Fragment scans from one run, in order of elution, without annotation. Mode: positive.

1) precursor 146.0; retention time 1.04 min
	146.1[15]
	146.0[27]
	138.5[18]
	137.5[15]
	137.0[35]
	134.9[20]
	125.0[19]
	124.0[38]
	116.5[14]
	116.0[100]
	115.0[61]
	114.0[21]
	108.5[20]
	107.5[15]
	107.0[69]
	106.0[37]
	98.0[43]
	90.5[22]

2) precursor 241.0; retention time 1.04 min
	241.0[6]
	216.4[6]
	203.1[6]
	199.0[7]
	198.0[6]
	181.0[35]
	165.0[12]
	164.0[8]
	163.0[100]
	147.9[6]
	131.0[6]
	117.3[6]
	117.1[6]
	104.9[5]
	90.5[9]
	79.3[7]
	59.5[6]
	54.4[6]

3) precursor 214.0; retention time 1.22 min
	176.5[7]
	176.0[12]
	147.0[13]
	146.5[14]
	146.0[100]
	139.0[12]
	138.0[12]
	137.0[68]
	135.5[7]
	135.1[10]
	127.0[7]
	125.0[7]
	117.0[13]
	116.0[39]
	108.5[16]
	99.5[11]
	98.0[18]
	90.5[11]

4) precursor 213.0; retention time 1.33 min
	176.5[7]
	176.0[44]
	147.5[5]
	147.0[15]
	146.5[6]
	146.0[100]
	138.0[10]
	137.5[11]
	137.0[77]
	135.1[8]
	117.5[5]
	116.0[27]
	108.5[17]
	107.5[9]
	107.0[22]
	99.5[8]
	98.0[8]
	90.5[11]

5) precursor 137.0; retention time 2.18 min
	137.1[8]
	128.0[7]
	127.5[17]
	126.5[7]
	125.0[12]
	118.5[12]
	118.0[9]
	117.9[7]
	116.0[98]
	108.5[19]
	107.5[7]
	107.0[100]
	107.0[7]
	99.5[18]
	98.0[53]
	91.5[8]
	91.0[10]
	90.5[48]

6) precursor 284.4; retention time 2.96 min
	284.3[10]
	267.0[9]
	250.0[7]
	245.6[8]
	221.9[7]
	219.0[8]
	209.1[12]
	209.1[8]
	206.1[23]
	205.1[100]
	204.9[7]
	198.1[8]
	158.5[8]
	149.1[8]
	149.0[8]
	124.9[7]
	121.1[8]
	104.0[7]

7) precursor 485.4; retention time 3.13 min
	483.3[52]
	470.3[100]
	469.2[47]
	450.8[45]
	415.3[47]
	413.3[83]
	411.1[55]
	410.9[56]
	404.1[45]
	366.9[51]
	356.7[49]
	329.8[48]
	320.2[47]
	279.1[52]
	273.1[49]
	159.0[45]
	155.1[45]
	108.0[48]

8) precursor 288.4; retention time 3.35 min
	288.3[100]
	286.3[10]
	273.2[8]
	246.9[7]
	231.1[8]
	229.1[10]
	209.1[10]
	205.6[8]
	205.2[9]
	205.1[9]
	203.1[7]
	196.1[11]
	193.1[11]
	188.0[8]
	175.9[8]
	153.1[11]
	123.0[9]
	120.1[9]

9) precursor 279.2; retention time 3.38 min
	279.2[11]
	279.1[14]
	277.2[8]
	249.1[8]
	220.2[8]
	217.1[9]
	204.1[11]
	203.1[100]
	201.0[9]
	192.5[8]
	165.1[9]
	163.0[8]
	155.9[9]
	151.1[10]
	135.1[9]
	130.0[8]
	101.0[9]
	52.7[8]

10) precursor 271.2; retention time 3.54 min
	271.1[100]
	269.2[8]
	269.1[8]
	269.0[4]
	255.9[4]
	249.0[4]
	245.2[4]
	243.9[5]
	222.1[4]
	213.1[5]
	211.1[4]
	193.0[4]
	146.5[5]
	141.1[4]
	137.0[5]
	137.0[4]
	136.9[5]
	107.0[5]

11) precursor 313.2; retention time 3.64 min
	313.2[100]
	311.2[13]
	298.1[13]
	281.4[14]
	267.1[17]
	261.2[10]
	257.0[11]
	251.0[14]
	247.6[11]
	245.1[11]
	239.1[11]
	225.1[12]
	214.9[13]
	184.6[11]
	164.6[11]
	138.0[12]
	136.0[11]
	128.2[10]

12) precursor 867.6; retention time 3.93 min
	735.7[4]
	695.2[3]
	521.6[3]
	507.0[3]
	486.1[3]
	464.2[3]
	460.8[4]
	455.2[21]
	454.2[27]
	453.2[3]
	453.2[100]
	452.3[3]
	450.6[3]
	438.2[7]
	437.2[7]
	422.7[3]
	405.2[4]
	276.6[3]

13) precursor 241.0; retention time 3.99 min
	239.2[11]
	239.1[7]
	232.4[8]
	220.1[7]
	210.3[7]
	202.1[7]
	197.2[6]
	189.6[7]
	183.0[7]
	181.1[7]
	181.0[30]
	165.5[7]
	165.0[12]
	163.0[100]
	161.1[8]
	144.8[7]
	132.6[7]
	95.1[7]

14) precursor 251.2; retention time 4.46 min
	251.2[25]
	251.1[100]
	239.1[7]
	239.1[6]
	235.2[7]
	232.4[7]
	231.0[7]
	219.1[6]
	214.9[8]
	206.6[6]
	190.2[7]
	183.0[6]
	160.0[7]
	156.8[6]
	152.9[10]
	151.1[7]
	143.2[8]
	143.0[6]

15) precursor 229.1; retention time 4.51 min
	229.1[100]
	227.6[4]
	218.1[4]
	212.1[5]
	190.1[4]
	181.0[4]
	168.9[4]
	157.0[4]
	152.0[8]
	151.0[41]
	146.1[4]
	144.0[4]
	129.1[4]
	114.1[4]
	105.0[11]
	102.1[4]
	101.1[7]
	101.0[4]

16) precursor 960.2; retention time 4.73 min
	960.0[100]
	918.0[9]
	893.8[9]
	891.5[8]
	890.5[9]
	888.8[8]
	869.3[9]
	849.2[8]
	829.1[8]
	784.7[12]
	693.8[9]
	688.9[8]
	644.2[12]
	463.2[8]
	430.9[10]
	387.2[9]
	179.1[8]
	134.0[9]

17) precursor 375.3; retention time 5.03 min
	375.2[100]
	373.3[8]
	373.2[6]
	313.2[9]
	313.2[7]
	309.9[6]
	308.8[7]
	298.4[6]
	297.1[6]
	290.2[7]
	285.6[6]
	284.7[6]
	283.9[7]
	251.1[10]
	236.0[6]
	226.1[6]
	164.0[6]
	145.9[7]

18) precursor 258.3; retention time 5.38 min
	258.3[100]
	233.1[8]
	219.1[7]
	210.0[7]
	207.2[9]
	204.9[7]
	199.1[7]
	198.0[7]
	195.1[6]
	188.2[8]
	178.9[7]
	174.6[9]
	162.5[7]
	158.1[6]
	155.1[9]
	144.0[7]
	124.1[8]
	108.8[8]

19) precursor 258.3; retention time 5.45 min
	258.3[100]
	256.3[13]
	245.2[5]
	226.6[5]
	219.1[8]
	216.0[5]
	207.2[5]
	189.2[6]
	187.2[5]
	180.0[7]
	161.0[5]
	147.1[8]
	128.0[5]
	121.1[5]
	109.1[7]
	99.9[5]
	80.5[5]
	79.7[6]

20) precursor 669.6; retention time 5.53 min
	669.4[100]
	634.7[8]
	599.0[8]
	559.3[8]
	549.1[9]
	545.8[9]
	534.2[9]
	501.3[8]
	407.2[8]
	372.9[8]
	299.1[8]
	289.2[12]
	270.0[8]
	251.1[9]
	235.0[10]
	227.0[8]
	205.1[9]
	159.0[8]

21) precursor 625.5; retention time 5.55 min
	625.4[100]
	622.5[10]
	584.0[10]
	497.5[9]
	387.9[8]
	383.1[10]
	371.2[9]
	363.5[9]
	358.1[10]
	315.2[9]
	288.9[10]
	283.1[9]
	233.1[9]
	230.4[9]
	228.0[9]
	227.0[10]
	131.0[9]
	125.0[9]

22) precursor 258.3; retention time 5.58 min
	258.3[100]
	256.3[8]
	247.3[5]
	227.6[6]
	224.5[6]
	209.1[6]
	198.1[5]
	192.2[5]
	189.2[8]
	180.0[5]
	175.2[6]
	163.1[8]
	149.1[5]
	143.1[6]
	119.1[7]
	96.3[5]
	80.3[6]
	48.9[5]

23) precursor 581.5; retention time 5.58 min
	581.4[100]
	557.1[9]
	528.5[8]
	510.9[11]
	483.0[8]
	475.4[11]
	467.0[9]
	412.8[9]
	361.4[9]
	342.9[9]
	331.2[8]
	330.9[10]
	300.9[10]
	256.1[10]
	250.1[8]
	190.9[13]
	155.1[10]
	133.0[10]

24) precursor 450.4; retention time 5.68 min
	450.3[100]
	450.2[6]
	448.9[6]
	448.3[6]
	431.3[6]
	416.5[6]
	412.1[6]
	407.2[7]
	373.9[6]
	338.2[6]
	334.9[6]
	326.9[6]
	295.1[6]
	251.0[6]
	212.7[7]
	135.0[6]
	120.2[7]
	92.6[6]

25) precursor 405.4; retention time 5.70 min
	405.3[8]
	405.3[100]
	379.1[8]
	369.4[8]
	337.3[10]
	337.0[8]
	337.0[10]
	331.0[11]
	330.1[8]
	318.9[8]
	293.9[8]
	288.9[11]
	248.2[9]
	237.1[9]
	227.0[8]
	192.2[9]
	143.1[8]
	107.1[8]

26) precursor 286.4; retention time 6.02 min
	286.4[8]
	286.3[100]
	284.3[24]
	272.7[6]
	269.3[6]
	241.0[6]
	239.0[7]
	235.6[8]
	235.1[6]
	219.0[7]
	207.1[8]
	203.4[6]
	169.0[6]
	165.2[6]
	153.1[6]
	140.1[6]
	103.1[8]
	53.6[7]

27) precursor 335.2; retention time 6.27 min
	335.1[100]
	333.2[8]
	326.2[7]
	321.2[6]
	301.6[6]
	286.9[7]
	278.9[6]
	278.0[6]
	271.6[6]
	262.0[7]
	258.9[5]
	258.3[13]
	240.9[6]
	186.9[9]
	155.1[6]
	134.0[6]
	122.1[6]
	78.6[6]

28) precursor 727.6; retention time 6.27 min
	727.5[100]
	725.4[5]
	655.9[6]
	639.8[8]
	634.4[6]
	626.9[9]
	604.2[6]
	577.7[6]
	546.3[6]
	511.0[6]
	470.8[7]
	441.3[10]
	418.9[6]
	416.1[5]
	367.7[7]
	289.9[5]
	159.0[8]
	145.0[6]

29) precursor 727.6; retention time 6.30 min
	727.6[4]
	727.5[100]
	686.0[3]
	682.4[4]
	646.8[3]
	628.9[3]
	613.9[3]
	604.4[3]
	586.7[3]
	563.2[4]
	496.8[4]
	420.2[3]
	394.3[4]
	366.9[3]
	335.1[4]
	324.9[3]
	301.2[4]
	192.9[3]

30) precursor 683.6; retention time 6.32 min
	683.4[100]
	683.3[2]
	600.9[2]
	578.3[3]
	521.3[3]
	463.2[3]
	443.1[2]
	431.2[3]
	430.9[2]
	424.9[3]
	415.2[2]
	413.8[3]
	373.2[3]
	366.9[2]
	316.5[3]
	306.9[2]
	226.9[2]
	159.0[2]

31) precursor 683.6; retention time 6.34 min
	683.4[100]
	681.5[2]
	639.8[2]
	621.9[2]
	597.3[2]
	576.2[2]
	559.3[2]
	552.6[2]
	539.9[2]
	504.0[2]
	479.9[2]
	423.5[2]
	419.2[2]
	347.2[2]
	331.2[2]
	266.1[2]
	215.1[2]
	159.0[2]

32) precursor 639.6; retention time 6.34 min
	639.6[5]
	639.4[100]
	637.3[4]
	636.4[4]
	563.0[4]
	561.8[5]
	534.8[4]
	520.3[5]
	511.2[4]
	501.9[6]
	494.3[5]
	472.9[4]
	439.1[4]
	434.1[4]
	379.1[6]
	375.2[5]
	301.2[5]
	200.1[4]

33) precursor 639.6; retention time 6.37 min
	639.4[100]
	636.5[2]
	612.0[1]
	562.1[1]
	552.0[2]
	504.9[2]
	494.8[2]
	459.3[2]
	430.9[2]
	371.2[2]
	360.5[2]
	301.1[2]
	238.0[1]
	212.2[1]
	171.1[2]
	159.0[2]
	127.0[2]
	115.1[2]

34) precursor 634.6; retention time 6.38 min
	634.5[100]
	617.4[58]
	586.3[29]
	573.3[34]
	569.1[34]
	553.3[31]
	536.8[31]
	518.9[31]
	507.8[28]
	467.1[34]
	427.9[40]
	317.1[37]
	314.9[30]
	259.1[30]
	247.2[33]
	201.0[38]
	171.1[43]
	159.0[33]

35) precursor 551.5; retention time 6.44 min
	551.5[3]
	551.4[100]
	531.9[3]
	523.0[2]
	520.0[3]
	511.0[3]
	506.1[2]
	480.9[3]
	473.0[2]
	466.3[3]
	465.2[5]
	327.0[2]
	308.2[2]
	298.1[2]
	288.9[2]
	271.1[4]
	133.1[3]
	101.0[2]

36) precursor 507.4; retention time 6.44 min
	507.6[6]
	507.3[100]
	505.3[8]
	505.2[8]
	436.2[7]
	392.3[9]
	371.1[7]
	362.5[6]
	325.0[7]
	314.1[9]
	259.1[8]
	243.1[9]
	235.1[8]
	200.1[7]
	199.1[9]
	174.0[8]
	155.1[6]
	111.0[10]

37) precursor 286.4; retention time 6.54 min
	286.3[100]
	284.4[8]
	284.3[5]
	284.3[11]
	279.0[6]
	255.1[6]
	247.9[7]
	239.1[6]
	222.9[7]
	211.1[6]
	197.0[7]
	192.6[8]
	152.3[8]
	139.4[6]
	119.1[7]
	113.1[7]
	98.0[8]

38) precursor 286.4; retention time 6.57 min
	286.4[3]
	286.3[100]
	284.3[12]
	279.8[3]
	271.2[2]
	268.3[4]
	263.4[3]
	239.7[3]
	221.2[3]
	220.9[4]
	202.6[2]
	201.1[3]
	148.0[3]
	140.0[3]
	135.1[3]
	76.9[3]
	64.4[2]
	63.0[3]

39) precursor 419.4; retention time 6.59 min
	419.7[2]
	419.3[100]
	419.2[21]
	417.2[3]
	416.4[5]
	378.5[5]
	369.6[3]
	364.8[3]
	355.1[2]
	344.0[2]
	333.2[5]
	324.5[3]
	293.1[3]
	239.1[3]
	220.9[3]
	199.1[3]
	180.0[3]
	155.1[3]

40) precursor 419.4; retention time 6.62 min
	419.3[8]
	419.3[100]
	419.2[19]
	365.1[6]
	350.9[8]
	342.8[6]
	334.2[6]
	332.2[6]
	293.1[7]
	281.8[6]
	275.2[6]
	271.6[7]
	256.1[7]
	251.1[6]
	223.6[8]
	217.0[7]
	187.0[6]
	155.1[6]

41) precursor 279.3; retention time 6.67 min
	279.2[9]
	279.2[100]
	277.2[13]
	258.1[4]
	240.7[4]
	218.9[5]
	207.1[5]
	202.0[5]
	193.1[4]
	181.0[4]
	179.0[4]
	156.5[4]
	149.0[13]
	148.5[4]
	144.4[5]
	126.1[5]
	112.1[4]
	76.0[5]

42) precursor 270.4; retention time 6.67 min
	270.3[100]
	251.2[5]
	242.1[5]
	240.1[4]
	220.4[4]
	209.1[6]
	206.9[5]
	197.2[3]
	192.0[3]
	167.6[4]
	167.4[3]
	163.2[4]
	159.0[3]
	58.2[3]
	50.5[4]

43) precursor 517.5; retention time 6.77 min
	517.4[100]
	517.2[5]
	455.2[5]
	442.3[6]
	441.3[7]
	408.8[4]
	385.0[4]
	384.8[5]
	381.1[5]
	360.9[5]
	341.2[6]
	263.1[5]
	251.1[5]
	239.0[4]
	227.0[5]
	219.1[7]
	216.0[6]
	116.0[6]

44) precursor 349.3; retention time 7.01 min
	349.3[5]
	349.2[100]
	347.2[5]
	347.2[3]
	347.2[3]
	346.3[4]
	328.7[5]
	318.2[3]
	307.1[3]
	277.2[3]
	270.3[11]
	261.4[3]
	261.1[4]
	195.6[3]
	180.1[3]
	164.1[4]
	85.3[4]
	84.7[3]

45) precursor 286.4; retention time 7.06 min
	286.3[100]
	284.3[12]
	284.3[2]
	278.9[1]
	268.3[2]
	251.1[1]
	244.0[1]
	237.1[1]
	229.1[1]
	220.9[2]
	211.1[1]
	205.9[1]
	169.0[1]
	160.1[1]
	155.7[1]
	118.1[1]
	111.1[1]
	57.9[1]

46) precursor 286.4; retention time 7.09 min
	286.3[100]
	284.4[1]
	284.3[17]
	284.3[3]
	268.7[1]
	268.3[1]
	265.0[1]
	244.3[1]
	234.0[1]
	195.6[1]
	178.1[1]
	176.7[1]
	163.0[1]
	146.9[1]
	110.9[1]
	96.9[1]
	83.9[1]
	46.6[1]

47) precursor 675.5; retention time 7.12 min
	640.4[8]
	593.8[6]
	540.8[7]
	465.1[6]
	364.8[6]
	351.2[7]
	350.9[8]
	350.2[20]
	349.2[100]
	347.2[6]
	337.1[7]
	332.9[6]
	315.4[6]
	304.3[6]
	243.9[5]
	227.0[11]
	136.0[7]
	91.2[6]

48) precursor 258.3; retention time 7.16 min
	258.3[100]
	256.3[7]
	240.3[5]
	224.8[7]
	218.9[5]
	215.0[5]
	209.0[5]
	204.0[6]
	200.0[5]
	198.1[6]
	179.1[6]
	174.0[6]
	149.1[7]
	141.1[5]
	118.6[5]
	113.1[5]
	109.1[5]
	107.3[6]

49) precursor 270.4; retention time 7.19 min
	270.3[100]
	244.0[9]
	227.2[8]
	223.2[13]
	205.2[8]
	191.1[7]
	176.0[8]
	165.0[7]
	160.7[9]
	159.0[9]
	144.9[9]
	143.1[10]
	107.1[10]
	106.5[10]
	99.0[8]
	78.8[7]
	60.4[9]
	46.2[7]

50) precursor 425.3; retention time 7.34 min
	425.2[100]
	423.2[8]
	380.3[8]
	363.2[11]
	361.2[8]
	345.2[16]
	303.2[9]
	273.2[9]
	267.2[7]
	251.1[8]
	217.6[7]
	198.0[7]
	193.1[10]
	162.3[9]
	155.0[8]
	133.1[10]
	112.7[9]
	109.1[8]

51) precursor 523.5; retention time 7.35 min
	523.4[84]
	291.2[1]
	275.2[3]
	274.2[16]
	273.2[100]
	273.1[1]
	193.2[1]

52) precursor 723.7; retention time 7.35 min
	654.3[18]
	653.3[31]
	591.4[17]
	585.3[17]
	531.4[20]
	514.4[24]
	513.4[61]
	497.4[21]
	496.4[49]
	495.4[100]
	409.2[19]
	321.2[23]
	304.2[17]
	303.2[64]
	285.2[73]
	273.2[62]
	268.2[21]
	267.2[74]

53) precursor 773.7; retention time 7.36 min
	773.7[2]
	773.6[81]
	773.4[1]
	524.4[2]
	523.4[9]
	409.1[2]
	291.2[2]
	278.9[1]
	275.2[3]
	274.2[20]
	273.2[100]
	273.1[2]
	272.5[2]
	269.1[2]
	116.0[1]
	107.1[1]
	99.3[2]
	89.0[2]

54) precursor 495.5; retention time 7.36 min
	495.6[15]
	495.4[32]
	380.8[18]
	380.3[28]
	372.3[10]
	371.8[24]
	371.3[21]
	362.8[13]
	362.3[22]
	361.2[12]
	321.2[20]
	304.2[20]
	303.2[100]
	286.2[18]
	285.2[70]
	268.2[22]
	267.2[94]
	229.2[21]

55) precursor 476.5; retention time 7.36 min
	411.2[8]
	410.2[8]
	409.2[44]
	397.1[8]
	381.3[8]
	380.8[9]
	372.3[15]
	371.8[8]
	371.3[9]
	341.2[22]
	303.2[11]
	285.2[20]
	273.2[40]
	257.2[9]
	252.2[15]
	251.2[100]
	229.2[22]
	227.0[15]

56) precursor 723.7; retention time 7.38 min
	723.6[14]
	653.3[22]
	591.4[20]
	585.3[10]
	531.4[12]
	515.4[10]
	514.4[25]
	513.4[49]
	496.4[35]
	495.4[100]
	409.2[19]
	321.2[19]
	303.2[80]
	286.2[11]
	285.2[76]
	273.2[34]
	268.2[13]
	267.2[97]

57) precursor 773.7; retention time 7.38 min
	773.6[46]
	524.4[2]
	523.4[4]
	314.2[1]
	275.2[2]
	274.2[13]
	273.2[100]
	272.2[1]
	95.1[1]
	48.2[1]

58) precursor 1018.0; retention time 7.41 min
	1017.7[61]
	899.9[6]
	785.6[10]
	773.6[22]
	769.5[12]
	768.6[26]
	767.5[54]
	633.0[7]
	613.1[6]
	523.4[27]
	523.1[6]
	518.4[7]
	517.3[8]
	274.2[11]
	273.6[6]
	273.2[100]
	172.3[7]
	117.6[7]

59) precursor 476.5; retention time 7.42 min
	410.2[20]
	409.2[100]
	380.8[14]
	380.3[37]
	372.3[12]
	371.8[23]
	371.3[39]
	362.3[24]
	342.2[10]
	303.2[17]
	285.2[14]
	274.2[10]
	273.2[16]
	267.2[10]
	266.2[11]
	251.2[43]
	229.2[22]
	227.0[18]

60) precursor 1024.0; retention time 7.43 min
	1023.7[20]
	775.5[7]
	774.6[11]
	773.6[30]
	772.6[7]
	725.3[5]
	627.3[7]
	564.3[5]
	525.4[7]
	524.4[16]
	523.4[28]
	306.9[6]
	275.2[8]
	274.2[10]
	273.2[100]
	198.6[5]
	182.0[6]
	52.8[5]

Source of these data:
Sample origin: Cyanobacteria
Instrument: maXis
Preparation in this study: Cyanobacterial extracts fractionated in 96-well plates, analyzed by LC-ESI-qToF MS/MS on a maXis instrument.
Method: LC-ESI-qToF MS/MS, maXis
Data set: Cyanobacteria
Repository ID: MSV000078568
